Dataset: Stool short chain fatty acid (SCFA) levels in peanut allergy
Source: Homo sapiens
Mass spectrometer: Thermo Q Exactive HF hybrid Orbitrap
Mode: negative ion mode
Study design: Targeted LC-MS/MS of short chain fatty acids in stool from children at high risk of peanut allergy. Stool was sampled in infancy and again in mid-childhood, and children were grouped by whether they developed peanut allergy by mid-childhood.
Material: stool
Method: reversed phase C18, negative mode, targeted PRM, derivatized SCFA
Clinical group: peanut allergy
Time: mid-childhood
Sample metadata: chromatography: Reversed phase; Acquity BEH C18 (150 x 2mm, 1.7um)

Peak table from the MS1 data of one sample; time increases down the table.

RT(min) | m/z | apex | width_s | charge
7.19 | 207.9841 | 6.5e3 | 21 | -
7.20 | 180.0410 | 2.7e4 | 3 | -
7.20 | 171.0194 | 5.8e3 | 14 | -
7.20 | 379.0636 | 5.7e3 | 2 | -
7.20 | 409.0774 | 3.2e4 | 3 | 1
7.20 | 387.0954 | 1.3e4 | 3 | -
7.20 | 404.0856 | 8.9e3 | 3 | -
7.20 | 455.0829 | 8.8e3 | 3 | -
7.21 | 327.9745 | 1.4e4 | 65 | -
7.21 | 199.8992 | 1.0e4 | 5 | -
7.21 | 423.8435 | 6.0e3 | 3 | -
7.21 | 192.9323 | 5.1e3 | 7 | -
7.21 | 241.8827 | 1.8e4 | 65 | -
7.21 | 275.9066 | 8.7e3 | 24 | -
7.21 | 342.1473 | 8.6e3 | 3 | -
7.21 | 384.8631 | 5.4e3 | 4 | -
7.22 | 196.9466 | 9.7e3 | 17 | -
7.22 | 191.1074 | 6.9e3 | 57 | -
7.22 | 326.8550 | 5.0e3 | 6 | -
7.23 | 182.9212 | 1.8e4 | 3 | -
7.23 | 205.0117 | 1.1e4 | 50 | -
7.23 | 284.9323 | 5.6e3 | 12 | -
7.23 | 184.9499 | 5.4e3 | 6 | -
7.23 | 193.9318 | 5.3e3 | 17 | -
7.24 | 351.9014 | 7.7e3 | 62 | -
7.24 | 237.9077 | 6.0e3 | 12 | -
7.24 | 443.8317 | 5.4e3 | 11 | -
7.24 | 223.9019 | 8.2e3 | 2 | -
7.24 | 317.0896 | 7.4e3 | 3 | -
7.24 | 180.8130 | 5.3e3 | 2 | -
7.25 | 346.0454 | 8.2e3 | 2 | -
7.25 | 316.9066 | 7.1e3 | 43 | -
7.25 | 174.9138 | 2.4e4 | 5 | -
7.25 | 310.0686 | 2.2e4 | 3 | -
7.25 | 235.8608 | 1.3e4 | 5 | -
7.25 | 174.9981 | 1.0e4 | 3 | -
7.25 | 236.0678 | 1.7e4 | 3 | -
7.25 | 378.2154 | 1.5e4 | 2 | -
7.25 | 209.1855 | 1.1e4 | 3 | -
7.25 | 168.9233 | 9.9e3 | 33 | -
7.25 | 373.0644 | 9.1e3 | 2 | -
7.25 | 186.9335 | 6.9e3 | 48 | -
7.25 | 301.0947 | 5.2e3 | 2 | -
7.26 | 296.1448 | 1.4e4 | 3 | -
7.26 | 170.8703 | 7.9e3 | 60 | -
7.26 | 162.8384 | 6.9e3 | 29 | -
7.26 | 377.8445 | 5.1e3 | 11 | -
7.27 | 293.1261 | 1.3e4 | 3 | -
7.27 | 286.9127 | 7.9e3 | 64 | -
7.27 | 151.0393 | 8.2e3 | 7 | -
7.27 | 198.9223 | 5.5e3 | 10 | -
7.28 | 182.9209 | 1.8e4 | 3 | -
7.28 | 482.8781 | 5.5e3 | 12 | -
7.28 | 169.0500 | 5.4e3 | 8 | -
7.28 | 363.8893 | 5.2e3 | 4 | -
7.29 | 199.8992 | 1.3e4 | 2 | -
7.29 | 366.8879 | 5.6e3 | 3 | -
7.29 | 363.8764 | 5.0e3 | 5 | -
7.29 | 363.9778 | 1.6e4 | 2 | -
7.29 | 376.1633 | 1.3e4 | 3 | -
7.29 | 214.1447 | 9.4e3 | 6 | -
7.29 | 309.8569 | 9.0e3 | 64 | -
7.30 | 182.0645 | 2.0e4 | 3 | -
7.30 | 317.8927 | 6.5e3 | 22 | -
7.30 | 290.8739 | 5.4e3 | 12 | -
7.30 | 280.9386 | 5.2e3 | 5 | -
7.30 | 252.0992 | 1.0e4 | 3 | -
7.31 | 235.0493 | 9.2e3 | 4 | -
7.31 | 346.0050 | 7.6e3 | 4 | -
7.31 | 180.8124 | 5.8e3 | 5 | -
7.31 | 308.9075 | 5.7e3 | 21 | -
7.31 | 177.9517 | 5.4e3 | 18 | -
7.31 | 191.0458 | 4.9e3 | 2 | -
7.32 | 302.0400 | 2.7e4 | 4 | -
7.32 | 310.1575 | 2.6e4 | 3 | 1
7.32 | 179.0457 | 1.6e4 | 3 | -
7.32 | 207.8366 | 1.5e4 | 63 | -
7.32 | 478.9890 | 1.5e4 | 4 | -
7.32 | 252.9969 | 1.5e4 | 64 | -
7.32 | 182.9211 | 1.5e4 | 2 | -
7.32 | 411.0015 | 1.3e4 | 4 | -
7.32 | 348.0029 | 9.0e3 | 4 | -
7.32 | 366.9647 | 7.5e3 | 4 | -
7.32 | 271.9023 | 5.5e3 | 38 | -
7.32 | 481.8774 | 5.2e3 | 7 | -
7.32 | 363.9779 | 2.6e4 | 3 | -
7.32 | 267.0762 | 2.4e4 | 4 | -
7.32 | 174.9154 | 1.9e4 | 5 | -
7.32 | 365.9755 | 1.7e4 | 4 | -
7.32 | 400.9727 | 1.2e4 | 5 | -
7.32 | 235.8633 | 1.1e4 | 5 | -
7.32 | 350.1112 | 1.0e4 | 5 | -
7.32 | 368.0040 | 8.8e3 | 3 | -
7.32 | 402.0538 | 7.7e3 | 4 | -
7.32 | 225.9157 | 6.3e3 | 63 | -
7.32 | 188.8872 | 5.1e3 | 10 | -
7.33 | 333.9387 | 3.0e4 | 68 | -
7.33 | 390.9440 | 1.0e4 | 4 | -
7.33 | 314.9245 | 1.0e4 | 64 | -
7.33 | 312.0843 | 9.3e3 | 4 | -
7.33 | 290.9496 | 5.6e3 | 3 | -
7.33 | 268.0828 | 2.0e4 | 4 | -
7.33 | 442.8947 | 1.3e4 | 66 | -
7.33 | 257.9193 | 1.1e4 | 65 | -
7.33 | 417.9258 | 7.8e3 | 56 | -
7.33 | 222.9836 | 7.4e3 | 60 | -
7.33 | 288.9150 | 5.6e3 | 5 | -
7.33 | 363.8897 | 5.0e3 | 17 | -
7.33 | 369.9061 | 1.2e4 | 66 | -
7.33 | 199.8991 | 8.6e3 | 2 | -
7.33 | 335.0697 | 8.5e3 | 4 | -
7.33 | 392.9411 | 5.6e3 | 4 | -
7.34 | 174.9964 | 2.3e4 | 7 | -
7.34 | 235.9901 | 1.3e4 | 7 | -
7.34 | 323.0405 | 1.1e4 | 2 | -
7.34 | 180.9307 | 7.2e3 | 2 | -
7.34 | 398.1841 | 7.1e3 | 2 | -
7.34 | 368.0618 | 7.0e3 | 2 | -
7.34 | 239.0150 | 6.6e3 | 15 | -
7.34 | 156.9869 | 6.4e3 | 22 | -
7.34 | 393.9671 | 6.2e3 | 2 | -
7.34 | 300.9197 | 5.9e3 | 5 | -
7.34 | 192.9323 | 5.7e3 | 3 | -
7.34 | 401.8831 | 5.1e3 | 2 | -
7.34 | 196.0248 | 4.9e3 | 17 | -
7.34 | 203.1478 | 2.7e4 | 3 | 1
7.34 | 182.9211 | 1.9e4 | 4 | -
7.34 | 181.0156 | 1.2e4 | 7 | -
7.34 | 391.9711 | 9.8e3 | 2 | -
7.34 | 363.8701 | 7.4e3 | 63 | -
7.34 | 272.9447 | 6.7e3 | 24 | -
7.34 | 295.9058 | 5.9e3 | 13 | -
7.34 | 271.1360 | 5.4e3 | 2 | -
7.35 | 215.0098 | 2.4e4 | 2 | -
7.35 | 296.0213 | 1.2e4 | 3 | -
7.35 | 196.9216 | 9.7e3 | 64 | -
7.35 | 400.9100 | 7.3e3 | 35 | -
7.35 | 326.8550 | 5.4e3 | 6 | -
7.35 | 433.8374 | 5.2e3 | 7 | -
7.35 | 237.8976 | 5.0e3 | 5 | -
7.35 | 395.9092 | 1.5e4 | 68 | -
7.35 | 401.9999 | 5.7e3 | 3 | -
7.36 | 188.1005 | 5.1e3 | 4 | -
7.36 | 267.8872 | 5.9e3 | 15 | -
7.36 | 420.2151 | 5.6e3 | 3 | -
7.37 | 362.1729 | 1.2e4 | 3 | -
7.38 | 198.9223 | 6.0e3 | 35 | -
7.38 | 384.8632 | 5.9e3 | 8 | -
7.38 | 187.8884 | 5.4e3 | 2 | -
7.38 | 460.8577 | 5.0e3 | 3 | -
7.39 | 215.0097 | 2.9e4 | 2 | -
7.39 | 199.8991 | 1.1e4 | 4 | -
7.39 | 416.8475 | 5.5e3 | 40 | -
7.39 | 340.0226 | 1.2e4 | 3 | -
7.39 | 393.0359 | 1.1e4 | 3 | -
7.39 | 229.9373 | 8.0e3 | 64 | -
7.39 | 423.8437 | 5.4e3 | 17 | -
7.39 | 363.8764 | 4.9e3 | 3 | -
7.40 | 395.0333 | 7.9e3 | 4 | -
7.40 | 432.1201 | 6.1e3 | 2 | -
7.40 | 392.8702 | 5.3e3 | 4 | -
7.40 | 165.9300 | 5.1e3 | 8 | -
7.40 | 364.1326 | 2.2e4 | 4 | -
7.40 | 410.1381 | 1.3e4 | 3 | -
7.40 | 279.0739 | 9.0e3 | 3 | -
7.40 | 278.9715 | 6.5e3 | 15 | -
7.40 | 345.8647 | 5.2e3 | 8 | -
7.40 | 263.8897 | 5.0e3 | 13 | -
7.41 | 233.0682 | 2.2e4 | 3 | -
7.41 | 171.0195 | 7.1e3 | 17 | -
7.41 | 182.9211 | 1.7e4 | 3 | -
7.41 | 199.8987 | 7.6e3 | 7 | -
7.41 | 199.0973 | 6.6e3 | 23 | -
7.41 | 377.8445 | 5.6e3 | 5 | -
7.41 | 180.8123 | 5.4e3 | 7 | -
7.41 | 290.9496 | 5.4e3 | 5 | -
7.42 | 323.9097 | 8.1e3 | 47 | -
7.42 | 283.9473 | 7.4e3 | 64 | -
7.42 | 264.0630 | 7.2e3 | 2 | -
7.42 | 403.1269 | 5.4e3 | 2 | -
7.43 | 174.9142 | 2.2e4 | 7 | -
7.43 | 298.8878 | 5.9e3 | 21 | -
7.43 | 293.1261 | 3.0e4 | 3 | -
7.43 | 242.8761 | 6.2e3 | 21 | -
7.43 | 155.8734 | 5.8e3 | 7 | -
7.43 | 355.8938 | 5.8e3 | 18 | -
7.43 | 248.8913 | 5.3e3 | 7 | -
7.43 | 420.1171 | 5.1e3 | 2 | -
7.43 | 348.8598 | 5.1e3 | 2 | -
7.43 | 283.9297 | 5.0e3 | 6 | -
7.44 | 223.9021 | 8.6e3 | 24 | -
7.44 | 420.8604 | 6.3e3 | 27 | -
7.44 | 356.1219 | 6.2e3 | 4 | -
7.44 | 169.0500 | 5.7e3 | 36 | -
7.45 | 410.1479 | 1.4e4 | 2 | -
7.45 | 365.8899 | 7.8e3 | 2 | -
7.45 | 155.0306 | 7.3e3 | 64 | -
7.45 | 249.9051 | 5.8e3 | 28 | -
7.45 | 367.9071 | 1.1e4 | 56 | -
7.46 | 328.1170 | 1.4e4 | 3 | -
